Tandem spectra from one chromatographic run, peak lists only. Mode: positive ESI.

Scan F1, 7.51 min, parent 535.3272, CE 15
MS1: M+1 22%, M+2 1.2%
148.005: 2.60, 148.994: 2.18, 180.990: 2.82, 195.071: 1.62, 209.138: 2.89, 273.169: 4.08, 374.119: 2.18, 388.786: 1.97, 395.254: 3.31, 413.269: 1.69, 414.334: 1.97, 455.304: 1.62, 457.302: 2.04, 458.849: 2.39, 464.220: 1.97, 477.171: 1.97, 484.253: 3.03, 487.500: 2.04, 491.255: 3.17, 494.246: 2.25, 497.374: 1.69, 502.250: 2.72, 502.267: 3.19, 502.786: 2.32, 516.303: 4.93, 520.264: 2.39, 528.304: 3.03, 535.328: 100.00

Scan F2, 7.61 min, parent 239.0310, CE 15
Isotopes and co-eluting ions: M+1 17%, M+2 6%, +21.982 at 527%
108.091: 21.01, 129.045: 15.12, 145.101: 15.97, 156.890: 11.77, 163.005: 21.01, 165.979: 19.32, 167.990: 52.34, 167.995: 39.26, 172.819: 35.30, 188.059: 18.48, 189.058: 18.48, 192.842: 12.61, 195.092: 12.61, 209.121: 12.61, 222.043: 100.00, 222.113: 21.01, 224.039: 25.22, 224.934: 14.28, 225.033: 11.77

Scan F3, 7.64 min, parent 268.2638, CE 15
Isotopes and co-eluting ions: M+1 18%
69.908: 18.21, 70.067: 23.77, 78.952: 14.06, 94.925: 15.84, 100.073: 13.59, 100.077: 100.00, 105.068: 19.80, 110.976: 15.54, 112.114: 15.84, 121.951: 15.84, 124.969: 13.46, 135.005: 25.34, 141.075: 20.59, 144.079: 14.90, 149.908: 25.34, 156.005: 11.88, 156.861: 11.88, 157.167: 22.18, 175.928: 14.26, 184.081: 18.88, 187.008: 21.39, 194.055: 16.64, 195.105: 15.84, 197.115: 30.10, 198.204: 14.26, 209.105: 19.01, 210.837: 89.50, 213.237: 12.67

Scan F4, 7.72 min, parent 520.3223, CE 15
136.929: 2.58, 159.116: 2.15, 179.064: 2.23, 225.877: 2.71, 251.050: 2.60, 271.149: 2.26, 313.814: 3.85, 316.151: 3.28, 327.223: 3.85, 340.839: 2.15, 353.908: 2.15, 361.195: 2.49, 389.211: 3.85, 391.150: 2.26, 396.789: 3.28, 412.246: 2.15, 435.179: 3.28, 435.262: 2.15, 440.026: 2.15, 440.046: 2.83, 440.888: 2.15, 459.802: 2.15, 479.274: 2.49, 483.100: 2.83, 485.254: 2.71, 486.275: 2.94, 501.178: 2.15, 520.321: 100.00

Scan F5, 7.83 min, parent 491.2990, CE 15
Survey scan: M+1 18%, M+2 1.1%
55.068: 4.64, 66.985: 5.22, 73.940: 7.07, 80.905: 4.43, 84.026: 3.86, 87.114: 2.86, 99.972: 5.29, 116.940: 6.51, 121.106: 3.72, 125.014: 2.86, 143.983: 3.50, 172.866: 6.22, 185.829: 7.72, 195.892: 3.07, 265.270: 4.64, 290.977: 5.72, 311.713: 3.93, 315.910: 3.57, 353.885: 3.50, 363.950: 3.00, 413.749: 3.29, 427.928: 3.00, 461.274: 3.07, 466.499: 4.22, 475.792: 3.64, 480.159: 4.22, 480.561: 3.22, 491.299: 100.00

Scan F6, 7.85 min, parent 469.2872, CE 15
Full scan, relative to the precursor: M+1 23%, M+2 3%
98.986: 3.32, 122.924: 4.35, 133.089: 2.69, 155.087: 2.22, 167.045: 1.98, 203.062: 2.29, 231.088: 1.82, 250.079: 2.37, 288.145: 3.72, 298.988: 2.37, 307.365: 1.82, 331.074: 1.90, 332.112: 2.59, 341.113: 2.77, 348.123: 5.46, 349.210: 1.82, 380.802: 2.22, 416.147: 2.05, 417.157: 2.77, 427.867: 2.22, 430.173: 3.32, 431.184: 2.22, 432.174: 13.59, 432.186: 7.67, 433.177: 6.17, 450.532: 2.93, 454.194: 2.45, 469.288: 100.00

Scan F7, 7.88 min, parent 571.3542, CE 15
71.990: 3.60, 88.022: 25.32, 90.019: 4.37, 104.992: 3.73, 125.063: 4.37, 129.101: 7.20, 167.820: 3.34, 213.113: 6.43, 236.886: 3.86, 239.111: 3.60, 298.007: 4.37, 316.929: 86.13, 317.936: 6.85, 318.926: 58.59, 319.932: 8.48, 320.931: 7.65, 415.097: 3.86, 436.026: 4.11, 452.957: 3.47, 485.146: 5.53, 511.997: 5.14, 526.863: 8.36, 527.264: 3.60, 528.112: 3.86, 535.908: 4.50, 537.845: 3.86, 543.175: 3.60, 571.355: 100.00

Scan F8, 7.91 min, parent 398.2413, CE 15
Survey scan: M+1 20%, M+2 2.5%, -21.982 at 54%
184.075: 0.63, 398.241: 100.00

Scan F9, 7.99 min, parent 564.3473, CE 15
113.946: 4.60, 177.113: 0.62, 202.967: 0.59, 213.112: 0.53, 287.130: 0.57, 293.784: 0.73, 348.704: 0.86, 351.029: 0.62, 368.058: 2.02, 375.977: 1.08, 408.038: 0.62, 473.178: 0.57, 476.516: 0.59, 497.512: 0.86, 501.398: 1.03, 503.516: 0.62, 507.296: 1.43, 510.408: 0.75, 515.318: 0.81, 518.984: 0.92, 521.024: 0.62, 522.342: 0.51, 529.318: 0.75, 543.956: 1.06, 545.333: 1.72, 549.330: 0.68, 550.898: 0.66, 564.347: 100.00

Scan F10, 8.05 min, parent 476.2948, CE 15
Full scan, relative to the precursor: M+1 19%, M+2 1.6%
55.931: 1.80, 60.011: 4.14, 91.094: 2.13, 125.000: 1.59, 144.184: 1.31, 169.900: 1.14, 197.017: 1.42, 209.175: 1.38, 235.263: 1.59, 241.950: 1.00, 270.730: 10.56, 284.962: 1.12, 291.195: 2.34, 335.057: 1.14, 345.703: 1.59, 363.961: 1.21, 370.452: 1.49, 375.172: 1.40, 385.412: 1.52, 400.378: 1.00, 406.443: 1.42, 417.290: 1.89, 426.686: 1.28, 427.744: 1.35, 430.674: 1.54, 462.392: 1.03, 465.353: 1.33, 476.295: 100.00

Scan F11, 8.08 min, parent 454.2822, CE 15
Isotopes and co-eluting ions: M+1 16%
133.102: 0.73, 160.034: 0.71, 163.110: 1.52, 184.892: 1.50, 206.092: 0.71, 226.280: 1.05, 240.111: 1.29, 240.271: 0.68, 248.239: 0.73, 256.009: 0.92, 258.810: 0.89, 272.892: 0.94, 293.342: 0.79, 294.181: 0.68, 298.678: 0.68, 300.990: 0.63, 336.882: 0.89, 373.416: 1.18, 375.368: 0.63, 386.684: 1.47, 392.116: 1.65, 394.871: 0.94, 401.960: 0.60, 413.260: 1.18, 414.353: 0.81, 436.846: 1.50, 446.316: 0.89, 454.283: 100.00

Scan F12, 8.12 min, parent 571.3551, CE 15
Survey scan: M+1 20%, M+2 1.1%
520.753: 0.59, 571.355: 100.00

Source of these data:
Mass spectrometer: Waters SYNAPT G2-S
